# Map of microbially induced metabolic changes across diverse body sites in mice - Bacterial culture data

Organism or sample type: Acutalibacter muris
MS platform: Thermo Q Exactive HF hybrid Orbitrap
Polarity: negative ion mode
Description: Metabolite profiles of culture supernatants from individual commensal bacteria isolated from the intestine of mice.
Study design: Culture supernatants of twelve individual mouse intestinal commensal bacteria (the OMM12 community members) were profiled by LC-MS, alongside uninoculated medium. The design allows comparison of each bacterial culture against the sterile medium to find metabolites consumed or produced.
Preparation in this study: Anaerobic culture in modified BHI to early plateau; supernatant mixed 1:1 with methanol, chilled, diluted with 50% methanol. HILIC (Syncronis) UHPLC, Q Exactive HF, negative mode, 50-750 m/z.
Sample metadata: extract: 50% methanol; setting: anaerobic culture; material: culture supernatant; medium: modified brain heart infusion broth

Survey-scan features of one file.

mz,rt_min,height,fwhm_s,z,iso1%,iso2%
326.171,4.46,7.3e5,6,1,15,1
194.102,4.46,1.8e5,16,1,6,-
241.118,4.48,1.7e6,5,1,12,-
421.181,4.48,1.3e5,4,1,17,-
276.098,4.49,1.8e5,6,1,11,-
409.244,4.49,1.5e5,8,1,20,-
190.928,4.53,3.5e5,49,1,3,-
155.873,4.53,2.0e5,25,-,-,-
170.056,4.54,1.7e5,9,1,6,-
291.097,4.58,1.5e5,6,1,15,-
99.925,4.59,2.9e5,6,-,-,-
160.061,4.59,1.2e5,8,1,5,-
241.118,4.60,5.7e6,5,1,12,1
483.244,4.60,3.3e5,3,1,23,-
304.114,4.61,3.8e5,5,1,11,-
326.134,4.61,3.1e5,5,1,12,-
309.105,4.61,2.1e5,4,1,13,-
421.181,4.61,1.9e5,5,1,16,-
277.095,4.61,1.4e5,5,1,11,27
197.807,4.62,6.1e5,11,1,2,46
195.810,4.62,4.8e5,11,-,-,-
110.958,4.66,2.2e5,6,-,-,-
370.160,4.66,1.9e5,4,1,21,41
150.016,4.66,1.7e5,17,-,-,-
128.008,4.67,2.4e5,2,1,8,-
129.019,4.67,1.7e5,5,-,-,-
469.228,4.68,1.9e5,4,1,23,-
165.018,4.68,1.7e5,12,1,8,-
84.009,4.69,8.9e5,34,-,-,-
100.933,4.69,7.5e5,25,-,-,-
227.959,4.69,3.2e5,4,-,-,-
471.265,4.69,2.2e5,7,1,27,-
119.976,4.69,1.9e5,15,-,-,-
129.032,4.69,1.7e5,3,-,-,-
227.103,4.71,1.0e7,5,1,10,1
455.213,4.71,2.9e6,4,1,21,-
356.145,4.71,2.8e6,5,1,16,1
257.077,4.71,2.1e6,6,1,10,1
290.098,4.71,5.9e5,5,1,10,-
378.126,4.71,4.1e5,5,1,16,-
